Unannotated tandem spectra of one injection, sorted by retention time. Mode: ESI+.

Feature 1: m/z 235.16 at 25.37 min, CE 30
| mass/charge | I(rel) |
| :--- | :--- |
| 222.88 | 999 |
| 65.58 | 316 |
| 113.88 | 267 |
| 214.99 | 265 |
| 175.99 | 260 |
| 166.70 | 257 |
| 65.49 | 257 |
| 65.49 | 255 |
| 92.98 | 253 |
| 68.18 | 250 |
| 68.33 | 249 |
| 88.71 | 243 |
| 72.88 | 240 |
| 68.25 | 239 |
| 74.29 | 238 |
| 60.96 | 238 |
| 74.18 | 234 |
| 76.46 | 232 |
| 74.22 | 228 |
| 68.09 | 224 |
| 159.67 | 220 |
| 100.68 | 218 |

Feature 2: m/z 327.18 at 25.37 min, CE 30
| mass/charge | I(rel) |
| :--- | :--- |
| 223.13 | 999 |
| 153.73 | 388 |
| 301.48 | 364 |
| 79.09 | 354 |
| 307.35 | 347 |
| 57.24 | 338 |
| 194.40 | 333 |
| 66.10 | 325 |
| 251.88 | 309 |
| 98.03 | 304 |
| 65.43 | 301 |
| 86.91 | 300 |
| 65.45 | 299 |
| 114.64 | 294 |
| 62.89 | 290 |

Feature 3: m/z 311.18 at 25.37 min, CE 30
| mass/charge | I(rel) |
| :--- | :--- |
| 223.11 | 999 |
| 68.21 | 376 |
| 71.75 | 371 |
| 84.66 | 331 |
| 148.06 | 315 |
| 59.72 | 315 |
| 283.27 | 303 |
| 111.25 | 302 |
| 54.71 | 299 |
| 177.87 | 299 |
| 187.67 | 298 |
| 78.69 | 297 |
| 141.82 | 291 |
| 114.11 | 285 |
| 91.94 | 280 |
| 52.44 | 274 |
| 55.73 | 264 |
| 68.76 | 260 |
| 57.01 | 256 |
| 66.04 | 241 |

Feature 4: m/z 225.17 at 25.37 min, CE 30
| mass/charge | I(rel) |
| :--- | :--- |
| 63.16 | 999 |
| 56.48 | 976 |
| 142.76 | 970 |
| 170.52 | 948 |
| 101.80 | 930 |
| 68.42 | 911 |
| 106.98 | 893 |
| 60.78 | 877 |
| 60.02 | 867 |
| 143.46 | 839 |
| 58.91 | 830 |
| 153.20 | 829 |
| 68.36 | 783 |

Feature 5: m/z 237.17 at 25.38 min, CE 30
| mass/charge | I(rel) |
| :--- | :--- |
| 224.97 | 999 |
| 81.21 | 598 |
| 58.57 | 562 |
| 60.82 | 552 |
| 65.72 | 547 |
| 157.58 | 529 |
| 88.87 | 523 |
| 70.74 | 519 |
| 142.71 | 516 |
| 208.46 | 509 |
| 123.60 | 505 |
| 71.00 | 503 |
| 62.59 | 502 |
| 110.67 | 492 |
| 77.63 | 480 |
| 74.12 | 479 |
| 74.18 | 474 |
| 60.38 | 473 |
| 77.08 | 454 |
| 68.44 | 450 |

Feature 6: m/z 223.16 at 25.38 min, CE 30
| mass/charge | I(rel) |
| :--- | :--- |
| 81.00 | 999 |
| 209.85 | 855 |
| 91.07 | 822 |
| 76.75 | 796 |
| 161.25 | 782 |
| 71.15 | 779 |
| 63.19 | 760 |
| 84.88 | 752 |
| 102.64 | 742 |
| 159.10 | 726 |
| 120.49 | 724 |
| 71.31 | 702 |
| 104.29 | 693 |
| 65.57 | 680 |
| 58.42 | 678 |
| 60.79 | 654 |
| 109.41 | 646 |
| 77.56 | 640 |

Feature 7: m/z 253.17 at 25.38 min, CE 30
| mass/charge | I(rel) |
| :--- | :--- |
| 224.26 | 999 |
| 81.74 | 412 |
| 66.11 | 405 |
| 230.16 | 401 |
| 150.94 | 398 |
| 193.63 | 392 |
| 68.28 | 391 |
| 76.11 | 389 |
| 163.32 | 386 |
| 65.62 | 375 |
| 95.70 | 373 |
| 68.31 | 367 |
| 119.88 | 352 |
| 143.66 | 343 |
| 77.35 | 320 |

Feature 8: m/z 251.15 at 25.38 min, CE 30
| mass/charge | I(rel) |
| :--- | :--- |
| 224.24 | 999 |
| 63.67 | 650 |
| 58.97 | 632 |
| 221.94 | 609 |
| 56.77 | 608 |
| 58.99 | 585 |
| 131.08 | 553 |
| 78.24 | 548 |
| 179.00 | 536 |
| 83.07 | 520 |
| 59.63 | 507 |
| 66.28 | 491 |

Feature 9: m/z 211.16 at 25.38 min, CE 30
| mass/charge | I(rel) |
| :--- | :--- |
| 65.71 | 999 |
| 68.45 | 873 |
| 68.55 | 869 |
| 71.19 | 832 |
| 71.28 | 823 |
| 63.15 | 805 |
| 94.94 | 804 |
| 148.03 | 762 |
| 80.59 | 759 |
| 56.01 | 754 |
| 98.86 | 738 |
| 102.98 | 738 |
| 97.82 | 734 |
| 52.70 | 726 |
| 57.84 | 692 |
| 76.30 | 683 |
| 93.18 | 680 |
| 52.20 | 640 |
| 53.96 | 617 |

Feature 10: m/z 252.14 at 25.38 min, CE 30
| mass/charge | I(rel) |
| :--- | :--- |
| 222.53 | 999 |
| 148.47 | 427 |
| 63.13 | 419 |
| 240.65 | 398 |
| 157.39 | 367 |
| 74.44 | 366 |
| 105.49 | 351 |
| 199.97 | 345 |
| 65.67 | 342 |
| 65.63 | 341 |
| 141.98 | 335 |
| 157.75 | 329 |
| 63.15 | 326 |
| 96.00 | 324 |
| 68.43 | 318 |
| 63.17 | 317 |
| 136.93 | 313 |
| 68.42 | 310 |
| 59.19 | 308 |
| 60.79 | 296 |
| 107.89 | 293 |

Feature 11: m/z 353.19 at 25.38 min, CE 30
| mass/charge | I(rel) |
| :--- | :--- |
| 225.45 | 999 |
| 71.30 | 553 |
| 70.83 | 519 |
| 136.72 | 500 |
| 154.82 | 491 |
| 329.42 | 490 |
| 225.66 | 489 |
| 325.54 | 484 |
| 71.19 | 479 |
| 78.76 | 475 |
| 143.83 | 472 |
| 269.75 | 470 |
| 53.96 | 461 |
| 184.80 | 457 |
| 53.67 | 455 |
| 96.88 | 436 |
| 273.57 | 432 |
| 119.18 | 427 |
| 60.05 | 416 |
| 53.69 | 413 |
| 67.58 | 411 |
| 54.56 | 400 |

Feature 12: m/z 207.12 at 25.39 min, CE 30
| mass/charge | I(rel) |
| :--- | :--- |
| 81.21 | 999 |
| 65.59 | 838 |
| 63.00 | 835 |
| 62.98 | 810 |
| 154.81 | 785 |
| 102.42 | 780 |
| 55.43 | 777 |
| 77.50 | 742 |
| 58.24 | 719 |
| 65.58 | 704 |
| 71.05 | 699 |
| 88.24 | 687 |
| 127.06 | 686 |
| 134.12 | 663 |
| 65.44 | 638 |
| 65.52 | 621 |

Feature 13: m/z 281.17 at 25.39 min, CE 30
| mass/charge | I(rel) |
| :--- | :--- |
| 223.63 | 999 |
| 121.04 | 355 |
| 81.53 | 351 |
| 155.70 | 327 |
| 148.22 | 323 |
| 273.21 | 317 |
| 66.06 | 301 |
| 81.26 | 292 |
| 236.67 | 291 |
| 155.33 | 287 |
| 123.37 | 286 |
| 82.07 | 286 |
| 66.09 | 281 |
| 198.17 | 280 |
| 78.10 | 275 |
| 104.29 | 268 |
| 207.44 | 256 |
| 56.07 | 253 |
| 133.64 | 252 |

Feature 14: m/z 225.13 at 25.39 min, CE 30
| mass/charge | I(rel) |
| :--- | :--- |
| 222.94 | 999 |
| 113.73 | 311 |
| 68.35 | 304 |
| 68.35 | 277 |
| 63.09 | 263 |
| 180.26 | 263 |
| 50.89 | 255 |
| 210.29 | 236 |
| 176.45 | 234 |
| 68.31 | 232 |
| 74.22 | 231 |
| 65.66 | 227 |
| 97.10 | 227 |
| 59.20 | 225 |
| 63.13 | 223 |
| 141.70 | 216 |
| 50.32 | 205 |
| 126.56 | 203 |

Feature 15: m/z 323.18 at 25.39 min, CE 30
| mass/charge | I(rel) |
| :--- | :--- |
| 222.71 | 999 |
| 168.93 | 272 |
| 186.07 | 268 |
| 62.97 | 265 |
| 58.84 | 245 |
| 81.06 | 244 |
| 74.21 | 243 |
| 65.64 | 239 |
| 115.71 | 235 |
| 74.24 | 231 |
| 67.92 | 229 |
| 62.60 | 225 |
| 135.91 | 223 |
| 109.33 | 220 |
| 148.70 | 220 |
| 68.13 | 217 |
| 212.21 | 216 |
| 120.11 | 215 |
| 127.91 | 211 |

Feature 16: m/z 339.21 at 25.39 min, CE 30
| mass/charge | I(rel) |
| :--- | :--- |
| 222.94 | 999 |
| 301.48 | 270 |
| 272.80 | 255 |
| 204.41 | 250 |
| 96.16 | 244 |
| 71.15 | 237 |
| 204.78 | 234 |
| 139.30 | 211 |
| 53.69 | 210 |
| 159.18 | 206 |
| 65.55 | 199 |
| 255.68 | 195 |

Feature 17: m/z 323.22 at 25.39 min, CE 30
| mass/charge | I(rel) |
| :--- | :--- |
| 224.17 | 999 |
| 232.53 | 424 |
| 68.13 | 384 |
| 301.48 | 351 |
| 80.74 | 339 |
| 80.81 | 339 |
| 153.41 | 338 |
| 79.09 | 330 |
| 155.82 | 328 |
| 252.18 | 323 |
| 121.74 | 323 |
| 210.64 | 322 |
| 71.31 | 319 |
| 288.42 | 314 |
| 113.09 | 304 |
| 62.91 | 296 |
| 96.58 | 279 |
| 65.40 | 264 |

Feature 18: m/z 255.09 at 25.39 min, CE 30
| mass/charge | I(rel) |
| :--- | :--- |
| 224.16 | 999 |
| 63.41 | 438 |
| 68.83 | 432 |
| 68.82 | 375 |
| 187.32 | 359 |
| 86.10 | 358 |
| 98.36 | 349 |
| 63.03 | 345 |
| 197.12 | 342 |
| 191.25 | 340 |
| 75.27 | 336 |
| 78.39 | 336 |
| 66.03 | 336 |
| 189.76 | 333 |
| 63.42 | 327 |
| 218.45 | 311 |

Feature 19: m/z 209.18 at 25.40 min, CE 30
| mass/charge | I(rel) |
| :--- | :--- |
| 151.99 | 999 |
| 63.09 | 990 |
| 55.77 | 939 |
| 65.64 | 918 |
| 196.25 | 917 |
| 139.73 | 895 |
| 71.24 | 806 |
| 77.49 | 800 |
| 71.15 | 799 |
| 100.40 | 745 |
| 73.52 | 730 |
| 56.22 | 727 |
| 73.64 | 726 |
| 77.94 | 716 |
| 51.09 | 710 |
| 71.23 | 704 |
| 179.10 | 685 |
| 74.30 | 672 |
| 56.19 | 641 |

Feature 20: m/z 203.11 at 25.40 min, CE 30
| mass/charge | I(rel) |
| :--- | :--- |
| 68.41 | 999 |
| 96.90 | 949 |
| 172.54 | 838 |
| 151.00 | 820 |
| 159.39 | 805 |
| 194.25 | 762 |
| 56.17 | 753 |
| 51.23 | 749 |
| 182.09 | 746 |
| 78.71 | 739 |
| 83.42 | 735 |
| 137.98 | 729 |
| 86.58 | 718 |
| 106.14 | 718 |
| 84.93 | 713 |
| 155.08 | 712 |
| 162.85 | 702 |
| 58.41 | 662 |

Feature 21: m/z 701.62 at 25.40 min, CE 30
| mass/charge | I(rel) |
| :--- | :--- |
| 222.75 | 999 |
| 68.35 | 430 |
| 88.45 | 418 |
| 68.32 | 412 |
| 70.73 | 411 |
| 65.60 | 394 |
| 391.03 | 391 |
| 164.05 | 385 |
| 497.88 | 385 |
| 63.05 | 378 |
| 58.62 | 376 |
| 160.01 | 375 |
| 52.66 | 374 |
| 619.66 | 374 |
| 51.12 | 370 |
| 60.71 | 365 |
| 85.74 | 351 |
| 97.53 | 351 |
| 63.06 | 350 |
| 97.33 | 322 |
| 77.60 | 314 |
| 81.02 | 313 |

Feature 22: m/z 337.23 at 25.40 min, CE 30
| mass/charge | I(rel) |
| :--- | :--- |
| 222.83 | 999 |
| 222.82 | 866 |
| 306.21 | 494 |
| 330.28 | 447 |
| 169.64 | 430 |
| 119.33 | 428 |
| 137.97 | 412 |
| 131.15 | 405 |
| 80.82 | 403 |
| 133.63 | 400 |
| 66.13 | 396 |
| 181.57 | 394 |
| 150.25 | 392 |
| 74.16 | 380 |
| 68.30 | 379 |
| 298.96 | 376 |
| 65.57 | 375 |
| 134.35 | 362 |
| 68.22 | 358 |
| 87.54 | 355 |
| 62.96 | 352 |
| 133.65 | 351 |

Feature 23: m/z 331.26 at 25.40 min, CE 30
| mass/charge | I(rel) |
| :--- | :--- |
| 222.82 | 999 |
| 222.81 | 916 |
| 301.49 | 629 |
| 63.51 | 486 |
| 61.09 | 423 |
| 63.32 | 422 |
| 66.04 | 421 |
| 63.58 | 420 |
| 63.60 | 418 |
| 128.92 | 413 |
| 61.20 | 408 |
| 58.88 | 405 |
| 69.12 | 405 |
| 68.75 | 396 |
| 68.90 | 391 |
| 71.67 | 387 |
| 68.79 | 379 |
| 92.64 | 375 |
| 103.23 | 372 |
| 54.05 | 366 |
| 56.66 | 365 |
| 80.53 | 360 |

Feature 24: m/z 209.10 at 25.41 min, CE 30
| mass/charge | I(rel) |
| :--- | :--- |
| 209.18 | 999 |
| 72.05 | 102 |
| 138.07 | 51 |
| 209.14 | 46 |
| 99.09 | 44 |
| 62.92 | 22 |
| 169.64 | 22 |
| 199.89 | 21 |
| 60.96 | 21 |
| 63.02 | 21 |
| 183.43 | 21 |
| 68.15 | 21 |
| 68.19 | 21 |
| 62.95 | 21 |
| 92.90 | 20 |
| 88.54 | 20 |
| 164.95 | 20 |
| 60.63 | 20 |
| 96.48 | 20 |
| 50.68 | 20 |
| 121.38 | 19 |
| 108.56 | 19 |

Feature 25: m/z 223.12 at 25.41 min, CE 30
| mass/charge | I(rel) |
| :--- | :--- |
| 62.94 | 999 |
| 68.17 | 773 |
| 57.50 | 752 |
| 213.99 | 719 |
| 125.56 | 713 |
| 84.51 | 697 |
| 70.99 | 669 |
| 75.07 | 651 |
| 84.53 | 638 |
| 86.51 | 627 |
| 65.56 | 592 |
| 56.07 | 586 |
| 65.48 | 567 |
| 107.68 | 565 |

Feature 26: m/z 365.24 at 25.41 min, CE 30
| mass/charge | I(rel) |
| :--- | :--- |
| 223.95 | 999 |
| 73.96 | 359 |
| 68.09 | 350 |
| 70.99 | 317 |
| 283.81 | 311 |
| 109.18 | 310 |
| 193.94 | 305 |
| 155.44 | 302 |
| 120.77 | 292 |
| 346.21 | 284 |
| 62.84 | 276 |
| 77.13 | 275 |
| 120.53 | 275 |
| 65.41 | 268 |
| 52.54 | 251 |

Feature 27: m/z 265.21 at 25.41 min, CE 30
| mass/charge | I(rel) |
| :--- | :--- |
| 223.16 | 999 |
| 62.72 | 369 |
| 68.02 | 355 |
| 62.84 | 310 |
| 60.39 | 304 |
| 183.57 | 298 |
| 260.98 | 296 |
| 135.46 | 290 |
| 96.33 | 277 |
| 88.40 | 275 |
| 62.93 | 274 |
| 56.81 | 269 |
| 60.39 | 265 |
| 51.31 | 259 |
| 65.40 | 258 |

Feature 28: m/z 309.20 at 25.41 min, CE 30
| mass/charge | I(rel) |
| :--- | :--- |
| 223.15 | 999 |
| 126.78 | 320 |
| 86.70 | 299 |
| 112.35 | 291 |
| 102.10 | 290 |
| 137.86 | 290 |
| 88.91 | 270 |
| 249.84 | 270 |
| 211.83 | 252 |
| 102.22 | 251 |
| 66.02 | 246 |

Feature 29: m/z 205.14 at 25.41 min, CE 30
| mass/charge | I(rel) |
| :--- | :--- |
| 77.38 | 999 |
| 68.14 | 871 |
| 62.90 | 837 |
| 106.80 | 827 |
| 191.79 | 805 |
| 173.35 | 802 |
| 58.27 | 772 |
| 65.49 | 750 |
| 65.44 | 746 |
| 60.58 | 720 |
| 52.95 | 719 |
| 77.24 | 718 |
| 60.09 | 715 |
| 114.92 | 700 |
| 104.98 | 693 |
| 185.14 | 685 |
| 58.03 | 634 |

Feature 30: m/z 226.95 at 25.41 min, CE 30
| mass/charge | I(rel) |
| :--- | :--- |
| 224.21 | 999 |
| 65.48 | 640 |
| 224.22 | 556 |
| 86.96 | 550 |
| 70.95 | 547 |
| 92.92 | 539 |
| 70.96 | 510 |
| 74.01 | 502 |
| 132.25 | 498 |
| 99.78 | 481 |
| 60.05 | 475 |
| 80.72 | 470 |
| 83.88 | 470 |
| 52.69 | 463 |
| 203.20 | 456 |
| 68.16 | 455 |
| 74.94 | 454 |
| 83.09 | 446 |
| 55.63 | 443 |
| 77.25 | 441 |
| 138.37 | 440 |
| 99.39 | 440 |

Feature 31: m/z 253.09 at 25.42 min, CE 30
| mass/charge | I(rel) |
| :--- | :--- |
| 222.89 | 999 |
| 222.88 | 782 |
| 68.08 | 443 |
| 99.81 | 394 |
| 68.10 | 377 |
| 62.85 | 372 |
| 191.90 | 362 |
| 65.37 | 360 |
| 220.04 | 354 |
| 62.93 | 337 |
| 121.87 | 337 |
| 68.08 | 336 |
| 86.99 | 332 |
| 51.98 | 329 |
| 55.20 | 324 |
| 74.63 | 316 |
| 133.50 | 314 |
| 87.98 | 308 |
| 62.07 | 306 |
| 58.91 | 288 |
| 94.00 | 287 |

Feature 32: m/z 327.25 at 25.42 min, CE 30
| mass/charge | I(rel) |
| :--- | :--- |
| 224.38 | 999 |
| 70.89 | 340 |
| 62.76 | 330 |
| 68.01 | 329 |
| 73.93 | 325 |
| 143.11 | 323 |
| 115.65 | 315 |
| 77.21 | 313 |
| 62.23 | 312 |
| 119.47 | 303 |
| 73.92 | 302 |
| 68.01 | 299 |
| 68.03 | 295 |
| 105.60 | 295 |
| 70.91 | 293 |
| 57.05 | 292 |
| 66.85 | 290 |
| 77.17 | 287 |
| 80.74 | 287 |
| 73.90 | 284 |
| 65.34 | 280 |
| 300.17 | 280 |

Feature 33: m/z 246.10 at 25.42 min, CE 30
| mass/charge | I(rel) |
| :--- | :--- |
| 224.37 | 999 |
| 224.36 | 796 |
| 145.69 | 689 |
| 223.82 | 570 |
| 139.47 | 554 |
| 62.31 | 538 |
| 55.60 | 524 |
| 55.29 | 512 |
| 56.93 | 509 |
| 201.10 | 500 |
| 217.92 | 495 |

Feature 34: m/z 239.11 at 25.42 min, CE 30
| mass/charge | I(rel) |
| :--- | :--- |
| 224.53 | 999 |
| 224.54 | 817 |
| 71.82 | 778 |
| 63.62 | 760 |
| 68.92 | 648 |
| 84.43 | 627 |
| 158.56 | 564 |
| 66.19 | 550 |
| 72.67 | 539 |
| 195.95 | 539 |
| 175.28 | 534 |
| 63.62 | 532 |
| 142.22 | 530 |
| 71.82 | 524 |
| 149.05 | 506 |
| 79.45 | 494 |
| 134.69 | 492 |
| 150.55 | 490 |
| 66.29 | 489 |
| 71.01 | 445 |
| 54.02 | 444 |
| 59.05 | 443 |

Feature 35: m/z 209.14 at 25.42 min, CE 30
| mass/charge | I(rel) |
| :--- | :--- |
| 68.49 | 999 |
| 71.27 | 934 |
| 87.51 | 909 |
| 108.63 | 881 |
| 111.30 | 859 |
| 194.40 | 832 |
| 63.78 | 831 |
| 56.75 | 782 |
| 75.88 | 777 |
| 51.12 | 776 |
| 68.49 | 768 |
| 130.77 | 731 |

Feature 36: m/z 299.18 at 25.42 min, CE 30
| mass/charge | I(rel) |
| :--- | :--- |
| 224.64 | 999 |
| 224.65 | 785 |
| 174.53 | 536 |
| 74.29 | 509 |
| 71.28 | 473 |
| 88.04 | 468 |
| 116.79 | 454 |
| 54.43 | 447 |
| 145.51 | 446 |
| 183.61 | 425 |
| 229.45 | 418 |
| 68.36 | 418 |
| 58.63 | 417 |
| 82.29 | 416 |
| 84.73 | 412 |
| 289.10 | 412 |
| 66.27 | 406 |
| 86.42 | 404 |
| 168.14 | 388 |
| 89.99 | 380 |
| 68.99 | 368 |

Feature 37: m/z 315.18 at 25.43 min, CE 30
| mass/charge | I(rel) |
| :--- | :--- |
| 223.04 | 999 |
| 223.06 | 668 |
| 301.49 | 501 |
| 63.56 | 444 |
| 211.02 | 435 |
| 211.23 | 369 |
| 66.23 | 364 |
| 131.40 | 345 |
| 176.80 | 336 |
| 85.60 | 327 |
| 115.72 | 327 |
| 141.80 | 326 |
| 243.57 | 325 |
| 76.71 | 323 |
| 127.13 | 321 |
| 97.16 | 303 |
| 296.71 | 296 |
| 60.41 | 295 |
| 63.47 | 277 |

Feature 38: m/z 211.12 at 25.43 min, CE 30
| mass/charge | I(rel) |
| :--- | :--- |
| 71.35 | 999 |
| 71.31 | 925 |
| 73.81 | 902 |
| 74.51 | 867 |
| 65.72 | 860 |
| 71.32 | 827 |
| 51.47 | 814 |
| 189.68 | 806 |
| 77.68 | 805 |
| 89.70 | 801 |
| 63.13 | 800 |
| 58.05 | 783 |
| 58.48 | 771 |
| 78.63 | 770 |
| 61.79 | 754 |
| 104.98 | 754 |
| 65.69 | 737 |

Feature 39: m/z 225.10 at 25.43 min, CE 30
| mass/charge | I(rel) |
| :--- | :--- |
| 83.02 | 999 |
| 124.11 | 935 |
| 104.21 | 902 |
| 168.20 | 870 |
| 65.65 | 843 |
| 58.51 | 824 |
| 65.70 | 819 |
| 77.64 | 802 |
| 194.59 | 792 |
| 68.41 | 776 |
| 84.89 | 764 |
| 71.36 | 761 |
| 176.88 | 759 |
| 100.71 | 756 |
| 122.54 | 756 |
| 63.17 | 747 |
| 93.16 | 726 |
| 61.49 | 718 |
| 71.38 | 716 |
| 55.77 | 703 |

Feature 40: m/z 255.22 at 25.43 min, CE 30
| mass/charge | I(rel) |
| :--- | :--- |
| 225.26 | 999 |
| 201.59 | 417 |
| 240.62 | 414 |
| 93.21 | 398 |
| 51.43 | 387 |
| 73.76 | 379 |
| 191.58 | 376 |
| 74.13 | 352 |
| 65.65 | 349 |
| 77.69 | 349 |
| 160.59 | 344 |
| 115.25 | 341 |
| 235.01 | 339 |
| 65.76 | 326 |
| 65.45 | 320 |
| 70.98 | 319 |

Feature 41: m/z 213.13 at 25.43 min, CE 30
| mass/charge | I(rel) |
| :--- | :--- |
| 63.65 | 999 |
| 53.08 | 832 |
| 63.64 | 799 |
| 196.70 | 766 |
| 121.98 | 746 |
| 155.51 | 738 |
| 50.00 | 717 |
| 75.29 | 716 |
| 145.03 | 704 |
| 66.90 | 700 |
| 101.00 | 679 |
| 57.57 | 672 |
| 133.18 | 655 |
| 117.30 | 646 |
| 50.70 | 637 |
| 93.84 | 630 |
| 51.43 | 617 |

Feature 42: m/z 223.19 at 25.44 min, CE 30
| mass/charge | I(rel) |
| :--- | :--- |
| 68.26 | 999 |
| 65.53 | 956 |
| 119.05 | 953 |
| 147.02 | 899 |
| 65.46 | 899 |
| 54.68 | 800 |
| 68.26 | 776 |
| 58.43 | 774 |
| 104.56 | 769 |
| 213.88 | 766 |
| 106.13 | 751 |
| 208.98 | 742 |
| 68.18 | 737 |
| 68.16 | 732 |
| 121.03 | 730 |
| 87.29 | 728 |
| 165.45 | 725 |
| 68.29 | 698 |
| 114.65 | 668 |
| 102.10 | 667 |
| 58.42 | 659 |
| 120.10 | 653 |

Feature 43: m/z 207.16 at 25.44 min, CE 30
| mass/charge | I(rel) |
| :--- | :--- |
| 92.79 | 999 |
| 125.06 | 862 |
| 135.28 | 843 |
| 71.08 | 804 |
| 115.11 | 788 |
| 97.45 | 777 |
| 75.52 | 762 |
| 65.57 | 758 |
| 62.97 | 739 |
| 106.86 | 737 |
| 65.61 | 720 |
| 100.45 | 719 |

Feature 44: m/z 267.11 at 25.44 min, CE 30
| mass/charge | I(rel) |
| :--- | :--- |
| 224.75 | 999 |
| 109.78 | 560 |
| 78.84 | 527 |
| 217.36 | 527 |
| 81.81 | 509 |
| 223.31 | 507 |
| 55.12 | 502 |
| 71.04 | 499 |
| 65.53 | 495 |
| 71.00 | 481 |
| 78.53 | 454 |
| 124.81 | 449 |
| 123.52 | 443 |
| 165.36 | 440 |
| 53.88 | 393 |
| 130.91 | 378 |

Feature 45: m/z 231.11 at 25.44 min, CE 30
| mass/charge | I(rel) |
| :--- | :--- |
| 222.69 | 999 |
| 171.58 | 275 |
| 64.08 | 268 |
| 70.92 | 267 |
| 73.87 | 252 |
| 53.34 | 249 |
| 77.18 | 248 |
| 68.07 | 246 |
| 57.77 | 236 |
| 127.35 | 232 |
| 221.63 | 229 |
| 65.36 | 228 |
| 222.89 | 224 |
| 78.54 | 223 |
| 111.06 | 218 |
| 65.42 | 211 |
| 59.19 | 207 |

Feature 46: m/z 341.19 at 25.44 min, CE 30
| mass/charge | I(rel) |
| :--- | :--- |
| 222.68 | 999 |
| 301.48 | 407 |
| 71.52 | 265 |
| 81.73 | 259 |
| 105.72 | 240 |
| 68.76 | 230 |
| 78.02 | 227 |
| 66.05 | 224 |
| 245.17 | 223 |
| 54.15 | 221 |
| 60.53 | 217 |
| 116.49 | 213 |
| 62.45 | 208 |
| 66.05 | 191 |
| 60.05 | 187 |
| 66.00 | 175 |

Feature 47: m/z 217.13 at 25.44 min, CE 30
| mass/charge | I(rel) |
| :--- | :--- |
| 188.38 | 999 |
| 74.28 | 964 |
| 65.41 | 934 |
| 68.17 | 929 |
| 156.13 | 925 |
| 126.77 | 833 |
| 85.91 | 822 |
| 62.90 | 747 |
| 55.15 | 732 |
| 97.02 | 724 |
| 56.41 | 722 |

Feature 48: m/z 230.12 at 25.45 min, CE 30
| mass/charge | I(rel) |
| :--- | :--- |
| 224.44 | 999 |
| 70.97 | 418 |
| 187.26 | 377 |
| 194.07 | 374 |
| 108.35 | 366 |
| 52.60 | 344 |
| 150.26 | 338 |
| 56.08 | 337 |
| 65.38 | 329 |
| 79.21 | 328 |
| 87.07 | 325 |
| 126.49 | 320 |
| 74.70 | 317 |
| 60.91 | 300 |
| 88.52 | 299 |
| 225.51 | 298 |
| 89.63 | 296 |
| 75.62 | 293 |
| 149.40 | 286 |
| 52.73 | 282 |

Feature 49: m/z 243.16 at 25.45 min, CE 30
| mass/charge | I(rel) |
| :--- | :--- |
| 222.72 | 999 |
| 71.00 | 421 |
| 68.06 | 311 |
| 92.75 | 305 |
| 88.48 | 295 |
| 188.30 | 291 |
| 54.60 | 279 |
| 65.13 | 277 |
| 198.83 | 274 |
| 198.65 | 273 |
| 213.25 | 260 |
| 114.60 | 259 |
| 192.87 | 258 |
| 77.81 | 254 |
| 58.06 | 254 |
| 51.60 | 250 |
| 57.03 | 247 |
| 167.16 | 245 |
| 102.77 | 243 |
| 60.39 | 237 |
| 60.50 | 236 |

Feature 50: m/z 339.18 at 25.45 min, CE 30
| mass/charge | I(rel) |
| :--- | :--- |
| 223.92 | 999 |
| 301.49 | 888 |
| 223.90 | 721 |
| 283.53 | 539 |
| 177.88 | 525 |
| 73.82 | 502 |
| 65.21 | 475 |
| 87.76 | 467 |
| 238.06 | 464 |
| 205.41 | 463 |
| 119.15 | 453 |
| 51.59 | 451 |
| 94.47 | 447 |
| 102.27 | 447 |
| 128.73 | 445 |
| 84.88 | 441 |
| 109.72 | 441 |
| 62.48 | 438 |
| 64.28 | 438 |
| 107.19 | 437 |
| 65.43 | 424 |
| 91.26 | 419 |

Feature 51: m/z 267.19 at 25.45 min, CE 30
| mass/charge | I(rel) |
| :--- | :--- |
| 223.90 | 999 |
| 210.17 | 365 |
| 63.40 | 364 |
| 65.88 | 356 |
| 93.62 | 344 |
| 254.83 | 342 |
| 68.66 | 337 |
| 120.99 | 336 |
| 125.24 | 332 |
| 78.06 | 331 |
| 151.61 | 330 |
| 96.70 | 322 |
| 71.46 | 303 |

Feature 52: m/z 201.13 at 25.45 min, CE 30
| mass/charge | I(rel) |
| :--- | :--- |
| 68.18 | 999 |
| 117.79 | 960 |
| 68.08 | 929 |
| 193.01 | 919 |
| 161.10 | 917 |
| 106.79 | 907 |
| 51.47 | 887 |
| 105.14 | 841 |
| 117.23 | 837 |
| 107.65 | 836 |
| 84.58 | 834 |
| 52.40 | 831 |
| 104.93 | 823 |
| 62.95 | 811 |
| 192.62 | 765 |

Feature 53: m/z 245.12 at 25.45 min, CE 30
| mass/charge | I(rel) |
| :--- | :--- |
| 225.03 | 999 |
| 71.02 | 646 |
| 71.00 | 607 |
| 144.62 | 532 |
| 68.13 | 531 |
| 131.13 | 514 |
| 102.80 | 511 |
| 161.28 | 511 |
| 77.31 | 502 |
| 203.84 | 499 |
| 86.98 | 498 |
| 167.06 | 496 |
| 80.77 | 494 |
| 64.96 | 493 |
| 68.13 | 488 |
| 107.55 | 483 |
| 56.51 | 479 |
| 65.38 | 466 |
| 79.29 | 463 |
| 98.65 | 459 |
| 58.14 | 454 |
| 137.62 | 452 |

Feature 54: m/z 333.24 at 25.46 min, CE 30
| mass/charge | I(rel) |
| :--- | :--- |
| 225.58 | 999 |
| 169.07 | 580 |
| 257.87 | 523 |
| 67.97 | 522 |
| 70.76 | 507 |
| 125.66 | 491 |
| 124.95 | 483 |
| 116.10 | 464 |
| 118.28 | 461 |
| 50.92 | 458 |
| 77.18 | 448 |
| 66.90 | 428 |
| 74.21 | 422 |
| 65.32 | 417 |
| 194.20 | 416 |
| 63.35 | 409 |
| 65.28 | 406 |

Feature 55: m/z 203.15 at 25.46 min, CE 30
| mass/charge | I(rel) |
| :--- | :--- |
| 81.47 | 999 |
| 77.83 | 950 |
| 71.68 | 934 |
| 65.88 | 887 |
| 129.46 | 851 |
| 100.02 | 844 |
| 68.62 | 822 |
| 71.50 | 814 |
| 73.47 | 814 |
| 58.84 | 814 |
| 200.09 | 813 |
| 65.90 | 767 |
| 124.50 | 766 |
| 158.89 | 757 |
| 71.56 | 751 |
| 93.41 | 750 |
| 113.32 | 719 |
| 130.97 | 709 |
| 114.40 | 708 |
| 72.09 | 704 |
| 55.02 | 694 |
| 170.08 | 691 |

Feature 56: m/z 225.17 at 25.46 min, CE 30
| mass/charge | I(rel) |
| :--- | :--- |
| 225.14 | 999 |
| 71.10 | 421 |
| 149.35 | 401 |
| 151.48 | 401 |
| 150.53 | 390 |
| 71.21 | 374 |
| 74.65 | 347 |
| 141.82 | 342 |
| 149.23 | 309 |
| 69.66 | 305 |
| 50.19 | 302 |
| 143.80 | 287 |

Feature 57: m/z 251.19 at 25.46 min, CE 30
| mass/charge | I(rel) |
| :--- | :--- |
| 224.17 | 999 |
| 102.09 | 343 |
| 65.52 | 333 |
| 202.92 | 317 |
| 146.17 | 310 |
| 65.50 | 308 |
| 94.96 | 283 |
| 202.38 | 282 |
| 231.52 | 280 |
| 203.76 | 278 |
| 68.18 | 271 |
| 62.92 | 267 |
| 62.95 | 265 |
| 233.86 | 255 |
| 132.06 | 253 |
| 74.88 | 251 |

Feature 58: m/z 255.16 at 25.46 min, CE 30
| mass/charge | I(rel) |
| :--- | :--- |
| 224.91 | 999 |
| 62.91 | 439 |
| 210.65 | 425 |
| 186.68 | 417 |
| 90.02 | 416 |
| 87.21 | 382 |
| 80.47 | 377 |
| 62.84 | 374 |
| 65.33 | 369 |
| 120.37 | 360 |
| 236.22 | 358 |
| 65.41 | 358 |
| 155.75 | 358 |
| 147.09 | 356 |
| 73.76 | 353 |
| 102.09 | 351 |
| 75.82 | 346 |
| 101.50 | 346 |
| 97.57 | 343 |
| 58.29 | 339 |
| 62.88 | 332 |
| 76.17 | 330 |

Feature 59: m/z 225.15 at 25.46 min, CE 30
| mass/charge | I(rel) |
| :--- | :--- |
| 224.90 | 999 |
| 63.51 | 680 |
| 66.03 | 636 |
| 63.47 | 628 |
| 63.51 | 566 |
| 71.68 | 537 |
| 61.08 | 521 |
| 225.17 | 500 |
| 65.98 | 488 |
| 66.08 | 480 |
| 68.80 | 472 |
| 59.51 | 448 |
| 108.13 | 439 |
| 58.73 | 437 |
| 110.59 | 437 |
| 66.42 | 425 |
| 66.04 | 425 |
| 131.70 | 421 |
| 73.72 | 404 |
| 58.81 | 401 |
| 52.41 | 396 |

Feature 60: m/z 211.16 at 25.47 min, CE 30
| mass/charge | I(rel) |
| :--- | :--- |
| 65.72 | 999 |
| 97.91 | 974 |
| 77.49 | 916 |
| 63.60 | 839 |
| 93.90 | 825 |
| 112.47 | 821 |

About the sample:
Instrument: Thermo Q Exactive HF-X Orbitrap
Method: reversed phase C30, polarity switching
Run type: pooled QC
This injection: material: Blood (plasma); sec fraction: QC Pool; sample source: Plasma VLDL Fraction; chromatography: Reversed phase; Thermo Accucore C30 (150 x 2.1 mm, 2.6 µm)
Data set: Lipidomics characterization from plasma VLDL fractions isolated from human PNPLA3 wild type and human PNPLA3(I148M) knock in mice.
